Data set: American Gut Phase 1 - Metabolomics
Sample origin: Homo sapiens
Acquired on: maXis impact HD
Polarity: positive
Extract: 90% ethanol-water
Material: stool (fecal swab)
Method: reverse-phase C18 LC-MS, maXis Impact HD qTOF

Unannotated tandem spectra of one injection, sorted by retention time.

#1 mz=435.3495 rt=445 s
• 81.0703   9
• 85.1027   13
• 95.0866   17
• 98.9829   100
• 114.0891   5
• 116.9910   8
• 157.0105   8
• 178.9991   14
• 215.0000   7
• 251.0289   8
• 255.1960   7
• 255.2310   36
• 256.2330   14
• 259.2473   6
• 275.1423   7
• 315.2924   10
• 326.2193   5
• 364.1048   9
• 410.2955   7
• 415.3342   10
• 418.3009   7

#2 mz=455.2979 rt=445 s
• 80.9490   5
• 120.9681   3
• 124.1191   2
• 133.0867   3
• 143.1089   5
• 164.1432   5
• 195.1262   3
• 199.1064   3
• 283.2377   3
• 283.2633   3
• 285.2460   3
• 326.3032   4
• 371.2613   3
• 390.7422   2
• 395.7383   5
• 396.2356   5
• 397.3207   3
• 409.1592   4
• 452.3770   2
• 452.7514   3
• 453.2211   3
• 453.3050   9
• 455.3003   100

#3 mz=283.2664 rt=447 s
• 87.0468   94
• 121.1001   80
• 153.1277   63
• 163.1480   100
• 171.1146   49
• 218.8630   63
• 239.2362   60
• 259.9008   100
• 265.2505   80

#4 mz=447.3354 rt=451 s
• 103.0400   6
• 116.9920   9
• 123.0724   8
• 151.0723   6
• 155.0085   7
• 166.0923   9
• 181.0523   7
• 188.1141   8
• 215.1765   9
• 239.2496   12
• 260.0691   7
• 270.2283   7
• 282.1502   7
• 283.2654   100
• 284.2607   6
• 333.2162   10
• 389.2797   6
• 400.2413   7
• 407.2589   7
• 412.3206   6
• 429.3313   15
• 429.3961   6
• 430.3343   11
• 445.1860   11
• 445.3831   7

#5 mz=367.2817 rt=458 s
• 85.1012   6
• 123.1100   7
• 151.1502   8
• 163.1463   5
• 192.9813   5
• 211.0633   6
• 216.2368   6
• 217.1989   8
• 226.0726   6
• 235.2417   6
• 239.1850   9
• 277.0493   8
• 300.2664   4
• 349.3404   14
• 350.3318   4
• 365.1408   4
• 365.3424   4
• 367.2800   100

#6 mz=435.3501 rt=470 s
• 98.9243   5
• 98.9839   100
• 100.9840   4
• 109.1009   5
• 116.9939   8
• 119.0048   7
• 151.0730   5
• 164.0851   5
• 190.0618   4
• 191.1819   5
• 198.0146   7
• 199.0111   5
• 268.1165   6
• 300.8040   5
• 333.1781   4
• 352.2946   5
• 415.2445   5
• 415.3406   4
• 433.3036   5
• 433.3727   9

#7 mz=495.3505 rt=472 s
• 87.0433   4
• 89.0593   23
• 124.0836   6
• 133.0849   19
• 134.0890   4
• 177.1105   13
• 221.1348   5
• 311.2945   100
• 312.2972   23

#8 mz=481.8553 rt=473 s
• 81.0294   5
• 87.0419   8
• 89.0582   7
• 99.1073   5
• 115.1152   4
• 123.0870   6
• 133.0823   8
• 141.1424   6
• 144.0758   6
• 171.1409   5
• 177.1129   5
• 178.1137   6
• 243.1167   4
• 249.2468   4
• 251.1174   4
• 255.2247   7
• 267.2732   11
• 283.2708   4
• 295.6899   5
• 311.2938   100
• 312.2962   18
• 313.3047   4
• 321.2426   6
• 323.3308   5
• 441.2924   6
• 448.9634   4
• 480.2533   6
• 480.3055   7

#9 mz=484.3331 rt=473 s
• 89.0583   8
• 95.0873   7
• 99.1178   4
• 115.1101   4
• 133.0866   8
• 134.0869   6
• 166.0934   4
• 177.1087   8
• 188.1021   7
• 232.1316   5
• 267.2654   7
• 311.2957   100
• 312.2978   23
• 464.4024   7
• 481.2582   5

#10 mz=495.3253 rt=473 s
• 87.0435   4
• 89.0602   12
• 102.0706   4
• 133.0851   30
• 155.0989   4
• 177.1137   20
• 311.2275   5
• 311.2942   100
• 312.2969   29
• 313.2914   5
• 495.3235   90

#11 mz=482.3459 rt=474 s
• 99.1172   7
• 109.1017   4
• 133.0873   16
• 203.1243   6
• 210.1156   5
• 267.2703   6
• 311.2935   100
• 312.2979   8
• 421.2473   5

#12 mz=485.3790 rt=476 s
• 85.1038   8
• 123.1144   6
• 125.1305   5
• 137.1289   5
• 143.0491   8
• 154.0991   6
• 237.1313   5
• 251.1644   9
• 306.1954   6
• 311.2924   10
• 314.2717   9
• 338.3510   9
• 345.8197   8
• 436.2197   5
• 437.2288   7
• 466.4316   7
• 468.3567   7
• 483.3267   100
• 485.3764   61

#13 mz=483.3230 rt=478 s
• 87.0422   9
• 117.0936   5
• 145.0634   8
• 178.0290   5
• 203.1209   7
• 231.1956   4
• 286.0764   6
• 311.2888   9
• 311.3297   7
• 313.2697   13
• 313.3127   6
• 377.0841   11
• 404.9885   5
• 444.7429   5
• 480.5135   15
• 483.3263   100

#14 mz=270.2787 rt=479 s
• 269.2449   9
• 270.2385   7
• 270.2792   100
• 270.3138   30

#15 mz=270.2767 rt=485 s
• 83.0845   5
• 85.0994   5
• 108.0806   4
• 159.1202   4
• 253.2585   4
• 270.2768   100

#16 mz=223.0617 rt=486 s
• 83.0870   23
• 95.0834   28
• 137.9648   22
• 150.1301   35
• 155.9753   21
• 169.0379   20
• 190.9993   47
• 197.0084   27
• 200.9711   58
• 207.0294   100
• 209.0154   68
• 223.0625   71

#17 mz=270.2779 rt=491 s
• 84.0809   6
• 127.0721   2
• 158.8343   4
• 252.2778   2
• 270.2809   100

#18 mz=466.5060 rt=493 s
• 126.0197   64
• 127.0254   64
• 137.1293   40
• 183.1731   70
• 223.0655   62
• 227.1759   49
• 227.2077   62
• 234.0771   51
• 283.1714   64
• 299.1356   53
• 300.0609   38
• 301.0585   66
• 341.2787   100
• 344.1809   43
• 345.9451   45
• 377.1719   38
• 385.2877   57
• 397.1318   36
• 421.3481   60
• 425.9548   96
• 433.3324   43
• 459.0789   53
• 464.9115   40

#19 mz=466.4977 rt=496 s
• 89.0611   8
• 95.0858   9
• 99.0794   5
• 123.1167   7
• 126.0238   6
• 133.0700   6
• 177.1117   7
• 177.1687   6
• 191.1433   4
• 214.1579   6
• 239.1535   4
• 242.2104   3
• 284.8202   4
• 300.0621   10
• 312.3192   4
• 327.1820   6
• 328.8084   5
• 339.2590   3
• 383.3525   5
• 464.2915   5
• 466.4976   100

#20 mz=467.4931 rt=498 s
• 81.0695   35
• 89.0570   78
• 121.0961   48
• 123.0807   37
• 133.0817   63
• 177.1352   100
• 208.0618   31
• 227.2019   43
• 228.1823   43
• 242.2858   46
• 313.2001   37
• 324.2718   30
• 341.2815   41
• 384.2098   63
• 421.3510   31
• 447.3268   30
• 464.5009   39
• 465.3488   43

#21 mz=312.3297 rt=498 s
• 81.0707   79
• 96.0860   76
• 109.0987   100
• 140.1164   82
• 155.0332   74
• 189.1137   56
• 264.2406   97
• 269.3050   56
• 271.3297   88
• 278.1031   88
• 285.1351   56

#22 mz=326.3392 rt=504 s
• 116.1059   9
• 162.9002   6
• 163.1459   8
• 179.1404   8
• 182.0791   5
• 220.8684   4
• 247.2452   8
• 248.1439   6
• 251.1729   7
• 284.2622   12
• 284.2932   46
• 285.2944   12
• 304.9853   6
• 324.2925   5
• 326.3420   100

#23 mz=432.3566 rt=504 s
• 97.0976   5
• 98.9836   100
• 107.0863   5
• 147.0803   5
• 152.0813   7
• 157.0844   5
• 164.0818   16
• 164.9968   5
• 180.9280   5
• 191.1044   25
• 192.1057   9
• 197.9712   4
• 205.1238   5
• 217.1161   4
• 227.1798   4
• 230.0143   5
• 247.0136   5
• 250.1512   5
• 292.2621   5
• 416.1345   4
• 432.3555   22

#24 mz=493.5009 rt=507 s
• 95.0851   56
• 121.0962   44
• 177.1568   36
• 193.1516   42
• 237.2545   63
• 242.2435   100
• 245.9679   58
• 269.0388   36
• 271.2599   32
• 283.2717   49
• 311.3129   86
• 312.2943   37
• 345.1544   63
• 369.2142   27
• 375.2488   31
• 435.3623   36
• 467.8363   29
• 473.5159   58
• 490.5250   27
• 491.4191   44

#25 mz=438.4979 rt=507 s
• 98.9834   100
• 150.1276   6
• 167.9922   7
• 183.1308   6
• 199.0043   6
• 199.1653   5
• 200.1697   9
• 203.1315   6
• 268.1832   8
• 291.2596   9
• 336.3229   7
• 377.2047   6
• 395.3199   7
• 400.3130   7
• 408.4055   9
• 416.0572   6
• 438.5033   72

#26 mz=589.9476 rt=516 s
• 87.0471   19
• 89.0640   13
• 90.8640   10
• 99.0786   9
• 112.0389   13
• 115.1115   28
• 117.0905   100
• 147.1206   10
• 151.1103   11
• 173.1509   29
• 175.1313   80
• 227.2019   10
• 231.1990   10
• 232.1511   11
• 233.1781   33
• 239.2862   9
• 247.2408   9
• 265.2533   13
• 310.3171   10
• 311.2926   24
• 317.2581   11
• 373.3418   9
• 407.3131   9
• 553.4943   9
• 571.5078   20
• 573.5045   15
• 587.3819   13
• 588.3928   59

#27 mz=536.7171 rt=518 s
• 79.0661   13
• 102.0863   10
• 117.0906   47
• 118.0926   12
• 166.1334   16
• 175.1317   29
• 186.1246   36
• 187.1260   12
• 189.0906   10
• 215.1455   19
• 223.0601   15
• 225.0360   15
• 244.1642   23
• 251.1819   12
• 255.2335   20
• 281.2905   17
• 282.2793   100
• 283.2843   32
• 293.2015   12
• 302.2104   15
• 327.2112   15
• 339.3249   19
• 340.3330   14
• 356.0098   10
• 373.0789   10
• 389.2621   10
• 473.3705   12
• 505.3488   11

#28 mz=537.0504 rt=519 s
• 99.0800   18
• 115.0734   18
• 117.0905   100
• 137.1102   14
• 159.1361   11
• 175.1024   10
• 183.2099   11
• 185.1169   11
• 186.1184   17
• 204.1356   10
• 215.1489   32
• 223.0614   14
• 225.0403   21
• 227.2051   17
• 233.1685   23
• 234.1797   24
• 265.2708   15
• 282.2294   16
• 282.2781   82
• 283.2865   15
• 285.0056   16
• 291.2122   11
• 299.3012   13
• 302.7057   11
• 340.3262   29
• 357.2066   10
• 371.0981   23
• 535.3373   11

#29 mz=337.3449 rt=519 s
• 79.0520   5
• 81.0684   12
• 85.1038   10
• 109.0959   12
• 121.1011   5
• 127.1135   11
• 142.1147   10
• 179.1815   6
• 195.1214   7
• 195.1752   10
• 203.8737   6
• 241.2312   10
• 264.1510   9
• 296.3344   8
• 302.2907   6
• 319.3437   6
• 321.2178   7
• 321.3105   14
• 335.2182   5
• 337.3431   100

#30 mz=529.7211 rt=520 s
• 99.0780   12
• 100.0835   8
• 108.0851   9
• 117.0905   77
• 118.0913   25
• 133.0906   8
• 137.1035   11
• 137.1265   10
• 166.1298   12
• 175.1321   100
• 177.1341   9
• 185.1329   14
• 222.1412   9
• 227.1989   8
• 233.1718   32
• 234.1745   9
• 249.0368   10
• 254.0372   8
• 265.1666   9
• 270.2057   8
• 273.2124   7
• 291.2319   17
• 350.0307   7
• 362.1886   7
• 425.3239   14
• 465.3466   11
• 474.3186   11
• 527.4083   9

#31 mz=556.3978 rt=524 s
• 81.0323   16
• 89.0607   9
• 99.0813   10
• 101.0960   14
• 117.0890   87
• 118.0929   10
• 127.1426   8
• 133.0834   10
• 135.0978   11
• 173.1124   8
• 175.1321   31
• 186.1251   21
• 206.1401   12
• 233.1308   8
• 233.1704   19
• 244.1696   17
• 291.0268   10
• 291.2187   13
• 311.2595   9
• 315.2999   9
• 494.8418   10
• 497.6076   12
• 513.3500   8
• 539.4131   10
• 545.3668   9
• 553.4023   100
• 554.4160   57
• 554.4654   15

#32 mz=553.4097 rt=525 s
• 90.0644   7
• 105.0712   8
• 117.0692   7
• 117.0909   34
• 145.0843   7
• 157.1149   13
• 163.1097   7
• 166.1263   15
• 175.1330   17
• 185.1523   9
• 204.1567   26
• 205.0868   7
• 215.1491   9
• 217.1927   7
• 227.2028   7
• 261.1719   7
• 273.1924   8
• 273.2095   8
• 281.1861   7
• 286.0843   11
• 291.1951   7
• 309.2264   8
• 313.1301   9
• 331.2136   11
• 385.3584   7
• 550.6036   7
• 551.6434   8
• 553.4112   100

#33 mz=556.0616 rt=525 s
• 77.0643   7
• 81.0331   16
• 87.0444   11
• 117.0905   72
• 118.0927   9
• 135.0999   9
• 148.9875   8
• 153.1345   6
• 175.1335   32
• 186.1250   42
• 191.1417   6
• 206.1146   12
• 214.1403   9
• 215.1433   15
• 233.1661   12
• 241.2503   7
• 281.2242   7
• 291.2128   8
• 291.2398   7
• 298.2680   9
• 340.2964   7
• 429.2627   12
• 499.4467   8
• 553.4028   100
• 553.5165   16
• 554.4120   34
• 554.4838   8
• 554.5396   10

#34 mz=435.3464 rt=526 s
• 98.9840   100
• 116.9949   5
• 213.0062   5
• 214.0031   5
• 433.3005   13

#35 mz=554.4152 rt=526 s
• 81.0326   30
• 99.0817   13
• 115.0761   12
• 117.0909   100
• 137.0991   11
• 146.1139   18
• 175.1303   83
• 185.1142   14
• 186.1234   36
• 195.8090   11
• 215.1454   66
• 233.1721   66
• 244.1627   25
• 273.1919   17
• 282.2849   16
• 291.2112   11
• 292.2173   14
• 318.0918   12
• 387.2910   12
• 389.2440   22
• 429.2770   13
• 541.2322   10
• 543.3965   10
• 551.4122   12
• 551.5179   17
• 552.4214   13
• 552.5379   15
• 554.4219   47

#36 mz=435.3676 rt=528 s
• 98.9843   100
• 116.9937   13
• 228.9986   8
• 433.2987   5

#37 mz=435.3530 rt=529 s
• 85.1014   8
• 98.9833   100
• 116.9926   8
• 433.2969   11

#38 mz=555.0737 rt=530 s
• 81.0305   29
• 99.0792   38
• 102.1020   9
• 108.0904   12
• 115.0727   16
• 117.0900   100
• 118.0914   21
• 135.1027   19
• 159.1079   10
• 175.1318   77
• 176.1400   9
• 177.1076   10
• 186.1238   91
• 204.1490   15
• 215.1415   15
• 231.1635   9
• 233.1737   63
• 244.1705   10
• 255.1544   20
• 273.1875   10
• 291.2176   14
• 302.2011   16
• 349.2625   9
• 371.2390   10
• 384.7377   9
• 390.2571   9
• 407.2954   9
• 553.3731   11

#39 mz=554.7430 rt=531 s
• 79.0190   8
• 99.0828   8
• 117.0907   100
• 133.0836   9
• 139.0732   9
• 166.1125   9
• 173.1324   8
• 175.1327   36
• 180.9158   8
• 186.1240   38
• 188.1429   10
• 204.1544   15
• 206.1376   9
• 215.1448   30
• 233.1731   32
• 244.1181   9
• 244.1591   49
• 273.1794   8
• 291.2149   19
• 296.2619   8
• 298.2646   10
• 322.2287   9
• 389.2502   12
• 427.8040   9
• 447.2915   12
• 488.3271   18
• 505.3354   9
• 553.0647   9

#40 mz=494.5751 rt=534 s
• 87.0472   13
• 98.9833   6
• 107.0727   6
• 112.0836   7
• 116.9917   7
• 159.0761   7
• 162.9061   6
• 167.1410   8
• 174.1369   13
• 229.0459   7
• 231.0936   8
• 235.1608   8
• 242.2828   8
• 256.2171   11
• 274.1207   15
• 279.1400   10
• 310.3029   8
• 339.2945   7
• 363.1597   9
• 435.3672   8
• 437.2487   7
• 437.3577   8
• 449.7655   7
• 454.3460   8
• 477.4238   7
• 491.5475   8
• 492.4598   13
• 494.5695   100

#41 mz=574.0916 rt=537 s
• 75.0498   11
• 77.0584   10
• 81.0306   11
• 99.0800   14
• 117.0909   100
• 118.0911   16
• 135.0992   13
• 137.1072   13
• 146.1148   11
• 157.1161   9
• 175.1317   38
• 186.1245   34
• 200.1212   16
• 204.1534   10
• 215.1433   36
• 217.1583   8
• 221.1535   15
• 233.1782   29
• 244.1609   13
• 258.1601   10
• 291.2211   23
• 313.2121   8
• 334.2353   12
• 367.2618   9
• 571.4100   28
• 572.0446   9
• 572.3977   11
• 572.5369   12

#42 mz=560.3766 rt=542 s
• 87.0438   7
• 124.0845   5
• 189.1293   4
• 227.1963   6
• 281.2956   13
• 282.2793   97
• 299.3049   12
• 309.3219   13
• 310.3078   100
• 515.3247   5
• 540.5684   4
• 557.4482   6

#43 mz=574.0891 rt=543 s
• 81.0309   24
• 108.0851   17
• 115.0736   18
• 117.0899   100
• 118.0934   10
• 137.1060   7
• 146.1128   11
• 157.1073   8
• 175.1338   49
• 185.1176   7
• 186.0965   9
• 186.1204   21
• 215.1397   16
• 233.1723   57
• 235.1571   6
• 243.1501   7
• 244.1837   9
• 273.1560   11
• 273.1841   9
• 298.8686   7
• 331.2072   9
• 401.2196   7
• 445.2722   9
• 447.2940   10
• 468.3479   6
• 484.3721   6
• 505.3201   6
• 572.0605   15

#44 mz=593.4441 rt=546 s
• 87.0449   31
• 101.0958   11
• 117.0904   100
• 175.1350   49
• 176.1434   11
• 186.1207   34
• 187.1288   13
• 204.1492   16
• 213.1698   14
• 233.1744   30
• 250.2515   16
• 255.1569   17
• 261.1754   13
• 282.2816   19
• 292.2715   13
• 308.2677   13
• 308.2919   11
• 309.3217   13
• 310.3084   53
• 329.7522   11
• 344.3282   11
• 429.2874   16
• 545.4948   18
• 563.3613   12
• 573.5249   36
• 574.5377   18
• 577.5767   11
• 590.3730   13

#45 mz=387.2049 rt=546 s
• 83.0850   34
• 129.1102   26
• 149.0267   29
• 176.0937   22
• 247.1378   14
• 251.1987   19
• 272.1204   15
• 338.3464   19
• 339.2899   19
• 339.3422   33
• 341.1933   24
• 385.1228   24
• 385.2134   17
• 385.2604   100
• 385.3464   19

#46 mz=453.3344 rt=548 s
• 89.0609   7
• 98.9841   14
• 141.1323   10
• 155.0662   9
• 187.0339   65
• 188.0407   14
• 203.1256   10
• 205.0450   16
• 214.2155   5
• 227.1942   7
• 229.0617   7
• 233.1860   7
• 256.1129   7
• 268.0371   6
• 284.8114   8
• 299.1204   5
• 328.2752   6
• 381.0086   6
• 391.2020   6
• 392.4081   9
• 412.2935   7
• 424.3333   6
• 450.4400   9
• 451.2111   5
• 453.3313   100

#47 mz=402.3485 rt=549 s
• 81.0710   8
• 83.0842   11
• 97.0986   10
• 121.0987   7
• 123.0411   5
• 136.0509   5
• 137.0593   25
• 138.0626   15
• 138.0887   8
• 149.0619   6
• 150.0657   7
• 163.0705   4
• 173.1342   5
• 177.0918   36
• 178.0980   10
• 191.1208   6
• 206.1291   4
• 230.0625   5
• 301.2673   5
• 341.7097   10
• 354.2219   5
• 399.2852   7
• 400.2301   6
• 400.2719   4
• 402.3478   100

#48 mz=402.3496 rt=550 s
• 99.0799   4
• 123.0478   4
• 127.1491   2
• 136.0487   18
• 137.0592   22
• 138.0663   13
• 150.0726   3
• 150.1062   5
• 151.0722   3
• 164.0802   3
• 177.0904   17
• 178.1028   6
• 179.0723   4
• 205.1188   3
• 206.1217   2
• 213.2305   4
• 223.1501   3
• 232.2090   3
• 283.1899   6
• 315.3037   4
• 337.1315   3
• 359.0692   2
• 367.9872   4
• 371.8621   5
• 383.0872   3
• 399.2949   2
• 400.3084   10
• 402.3470   100

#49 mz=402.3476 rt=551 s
• 117.0902   10
• 120.0573   6
• 121.0659   7
• 136.0504   13
• 137.0560   14
• 138.0659   12
• 151.0717   9
• 162.0689   7
• 163.0734   8
• 176.0935   6
• 177.0869   5
• 178.0965   7
• 190.9089   9
• 206.1489   11
• 223.2411   9
• 225.9870   5
• 249.2218   8
• 253.2010   13
• 285.1253   7
• 327.2151   9
• 359.3132   5
• 382.3460   8
• 383.2613   10
• 400.2354   11
• 400.2780   11
• 400.3148   5
• 402.3452   100

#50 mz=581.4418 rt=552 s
• 87.0456   11
• 89.0536   7
• 117.0898   6
• 162.9086   8
• 205.1125   7
• 213.8050   7
• 215.1405   8
• 244.1788   8
• 255.2170   6
• 282.2780   19
• 309.3239   6
• 310.3117   9
• 311.3019   6
• 316.2085   6
• 324.2863   10
• 369.7923   6
• 423.1721   6
• 451.2569   8
• 491.2954   7
• 546.5727   6
• 558.0085   9
• 563.5489   7
• 578.4907   15
• 579.2587   10
• 579.3606   10
• 579.5387   15
• 579.8940   6
• 581.4434   100

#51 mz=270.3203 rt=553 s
• 85.1002   45
• 187.1041   100
• 201.1589   70
• 207.1654   52
• 213.1550   55
• 225.1301   40
• 236.1322   65
• 254.2456   47
• 268.1325   40
